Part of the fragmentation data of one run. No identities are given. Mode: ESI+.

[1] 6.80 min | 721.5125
107.9692 [127] 167.0742 [113] 185.1148 [110] 331.2654 [119] 362.2295 [125]
369.2366 [119] 392.1807 [127] 461.9953 [139] 580.4080 [125] 620.5255 [133]
632.3461 [127] 684.3784 [119] 685.4384 [192] 721.5090 [999]

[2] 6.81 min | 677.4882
107.9671 [542] 293.1281 [555] 355.1432 [555] 360.2135 [555] 438.5248 [666]
439.1997 [974] 481.2698 [986] 495.2558 [814] 524.5191 [542] 545.3848 [740]
551.3159 [999] 572.3521 [629] 586.8172 [555] 616.3977 [666]

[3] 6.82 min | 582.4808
83.8718 [203] 102.0873 [245] 137.0604 [172] 147.0841 [196] 184.8820 [189]
211.0956 [305] 212.0956 [182] 241.1708 [179] 311.2942 [266] 328.2188 [182]
360.0056 [168] 368.3540 [999] 369.3467 [252] 433.0365 [193]

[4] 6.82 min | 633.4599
94.1075 [65] 184.8928 [59] 234.1508 [54] 261.1484 [62] 267.9984 [69]
295.2788 [65] 301.0696 [63] 321.1076 [55] 340.7580 [63] 432.7880 [55]
437.2350 [59] 461.3112 [56] 606.0108 [54] 633.4533 [999]

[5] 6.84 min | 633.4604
99.0814 [38] 105.0669 [38] 167.9165 [39] 240.9391 [39] 248.1063 [39]
255.2100 [51] 299.1458 [36] 305.9725 [37] 463.2455 [37] 484.7798 [44]
494.0569 [37] 496.4442 [37] 543.9821 [39] 633.4576 [999]

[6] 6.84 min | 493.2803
125.0650 [364] 135.0746 [377] 139.0815 [333] 145.1067 [339] 161.0582 [314]
167.0717 [572] 185.0781 [999] 185.1717 [396] 186.0938 [383] 241.1399 [320]
251.7214 [327] 264.1644 [371] 433.2512 [465] 435.2780 [490]

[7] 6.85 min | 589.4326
161.0935 [56] 203.1260 [60] 219.1799 [62] 230.0515 [58] 307.6982 [70]
347.0621 [71] 393.2063 [63] 429.2594 [65] 466.3606 [67] 499.0240 [60]
504.4092 [66] 528.3252 [55] 534.8207 [55] 589.4274 [999]

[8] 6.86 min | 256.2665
97.9534 [123] 102.0900 [190] 105.0791 [131] 116.1074 [110] 130.1278 [120]
144.1398 [120] 145.0180 [112] 149.1333 [118] 168.0868 [123] 198.1300 [118]
225.1484 [176] 228.1356 [115] 242.1300 [128] 256.2632 [999]

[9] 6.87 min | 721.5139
160.9193 [677] 224.1282 [728] 311.1221 [762] 320.1384 [711] 340.1889 [812]
360.8786 [711] 367.0830 [897] 425.3018 [711] 465.3297 [711] 480.8266 [779]
533.2799 [728] 547.6649 [863] 551.3646 [999] 711.6467 [779]

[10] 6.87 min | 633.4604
148.0004 [931] 211.0708 [810] 219.8758 [810] 242.8583 [810] 251.1218 [879]
301.1422 [758] 339.1325 [999] 340.9382 [741] 378.3268 [793] 398.2622 [879]
409.2517 [947] 475.7036 [793] 573.4384 [741] 619.3811 [741]

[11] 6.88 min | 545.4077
101.0644 [59] 148.1166 [61] 154.8997 [62] 200.0713 [57] 236.1591 [59]
236.7345 [68] 258.2683 [54] 267.1358 [57] 293.1674 [82] 295.1455 [69]
358.1955 [59] 405.1512 [90] 414.2757 [55] 545.4026 [999]

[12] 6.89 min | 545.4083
123.1139 [80] 184.9008 [81] 219.1148 [61] 232.0783 [71] 244.1904 [55]
247.0726 [56] 295.0085 [57] 315.1928 [55] 430.4268 [58] 438.1246 [71]
476.5457 [57] 479.1648 [60] 482.7439 [65] 545.4002 [999]

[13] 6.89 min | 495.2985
95.0908 [307] 167.0695 [461] 185.0853 [370] 186.0854 [384] 204.0345 [307]
207.0706 [370] 257.1447 [384] 265.0124 [377] 277.1458 [370] 309.2920 [335]
339.1615 [321] 433.2723 [328] 493.3257 [398] 495.2964 [999]

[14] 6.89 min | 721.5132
164.9917 [232] 180.1711 [232] 236.0916 [205] 254.0538 [251] 294.2842 [214]
301.9852 [232] 317.9624 [205] 341.2650 [200] 397.8052 [270] 430.7985 [200]
480.7607 [200] 685.4365 [548] 685.4789 [256] 721.5043 [999]

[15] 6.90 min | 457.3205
129.0627 [322] 134.0342 [298] 195.0915 [290] 222.1568 [346] 255.0636 [314]
260.8557 [338] 283.1151 [403] 313.2669 [314] 315.1862 [282] 318.9569 [330]
364.1675 [330] 413.2955 [322] 440.3812 [346] 457.3218 [999]

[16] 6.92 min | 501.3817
107.9671 [68] 164.0701 [71] 179.0881 [75] 197.0814 [80] 254.1807 [70]
293.1722 [80] 294.1272 [86] 315.1579 [83] 315.2498 [78] 365.2584 [76]
381.3737 [71] 427.2820 [93] 499.3954 [91] 501.3776 [999]

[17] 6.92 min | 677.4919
101.0803 [793] 159.0010 [720] 184.1654 [764] 203.0634 [676] 269.1392 [808]
284.6945 [705] 293.0870 [676] 293.1790 [676] 320.6618 [690] 343.1169 [749]
364.1485 [676] 470.6768 [749] 495.2595 [999] 551.3250 [690]

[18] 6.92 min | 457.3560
76.8719 [102] 134.1125 [105] 163.0748 [137] 166.0954 [119] 189.1358 [95]
242.1886 [93] 280.1425 [102] 281.1393 [98] 295.1862 [109] 311.1218 [102]
337.1486 [100] 382.1826 [98] 452.2634 [102] 457.3522 [999]

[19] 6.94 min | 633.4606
170.1080 [68] 198.1138 [68] 217.1191 [84] 220.8595 [55] 226.9526 [64]
307.2688 [55] 336.2503 [77] 496.6967 [70] 509.0369 [75] 585.6171 [61]
589.3799 [75] 602.2195 [62] 631.4205 [104] 633.4540 [999]

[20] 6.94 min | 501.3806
131.8770 [644] 131.9205 [999] 134.0965 [870] 137.0557 [709] 149.0554 [821]
155.0507 [934] 161.0833 [628] 180.0856 [644] 196.0797 [854] 226.9556 [612]
284.1576 [741] 313.2388 [741] 315.1827 [628] 336.2576 [950]

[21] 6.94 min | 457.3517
112.9938 [71] 152.0346 [75] 163.0012 [59] 185.9986 [75] 211.1488 [67]
227.0845 [64] 237.9485 [93] 240.9513 [68] 257.2393 [70] 261.1291 [90]
282.8440 [68] 290.8121 [62] 434.4290 [64] 457.3472 [999]

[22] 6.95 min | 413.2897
95.0850 [628] 102.0531 [742] 157.1145 [557] 183.0652 [814] 214.1235 [685]
214.1789 [657] 224.1288 [600] 232.2118 [614] 235.9786 [742] 270.1465 [614]
303.1624 [571] 320.1097 [700] 336.2430 [999] 337.1962 [628]

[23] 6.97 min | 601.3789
53.0614 [229] 98.9566 [255] 107.0475 [269] 120.0919 [246] 164.0727 [242]
229.1256 [224] 254.2062 [224] 323.1840 [999] 323.2091 [427] 340.0786 [224]
447.3016 [339] 505.3328 [480] 534.3469 [537] 563.3710 [238]

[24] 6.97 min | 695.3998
157.1020 [500] 172.0552 [476] 192.9348 [500] 205.1192 [976] 290.2049 [571]
311.3045 [559] 321.6820 [476] 325.2579 [500] 363.1808 [547] 450.2384 [595]
632.3511 [512] 691.4446 [892] 692.4553 [904] 693.4667 [999]

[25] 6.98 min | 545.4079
116.0673 [49] 119.0899 [62] 133.0637 [90] 142.1372 [50] 152.9760 [48]
196.7938 [57] 247.1604 [52] 289.1549 [65] 322.7610 [42] 415.0334 [46]
465.5615 [47] 497.1095 [59] 514.5166 [56] 545.4029 [999]

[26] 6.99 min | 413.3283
121.9486 [247] 123.8682 [201] 137.0488 [293] 143.0712 [276] 153.0542 [999]
154.0734 [264] 184.1143 [241] 184.8901 [235] 189.0183 [299] 258.1787 [207]
353.1619 [230] 369.1602 [195] 371.2434 [281] 410.3031 [195]

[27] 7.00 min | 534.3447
101.0744 [746] 119.0850 [999] 133.0361 [626] 241.1328 [671] 253.0652 [731]
324.1463 [611] 349.1824 [611] 359.8886 [731] 422.2187 [686] 475.1177 [701]
478.2637 [701] 488.3138 [611] 531.3925 [716] 532.3702 [671]

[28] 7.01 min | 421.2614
61.0265 [101] 81.9779 [95] 97.0317 [98] 125.0575 [107] 149.0215 [122]
153.0557 [999] 154.0582 [418] 172.0578 [100] 262.7397 [98] 266.8040 [89]
267.0902 [103] 309.1312 [234] 310.1358 [232] 421.2578 [590]

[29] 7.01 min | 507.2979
133.0652 [318] 151.0748 [200] 161.0632 [135] 179.0691 [999] 197.0817 [493]
198.0802 [180] 237.1633 [144] 239.0889 [144] 335.1438 [180] 335.2621 [146]
395.1618 [209] 447.2713 [178] 505.3218 [171] 507.2931 [362]

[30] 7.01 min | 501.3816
65.0700 [47] 90.0569 [49] 133.0660 [57] 151.0742 [76] 165.0896 [118]
179.0718 [100] 203.0721 [52] 207.1395 [50] 258.0732 [53] 295.9701 [47]
319.1918 [49] 377.2111 [47] 467.3625 [52] 501.3755 [999]

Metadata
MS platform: maXis
Dose: 10 µM
Extract: methanol
Run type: standard
Dataset: NIH Pharmacologically Active Library
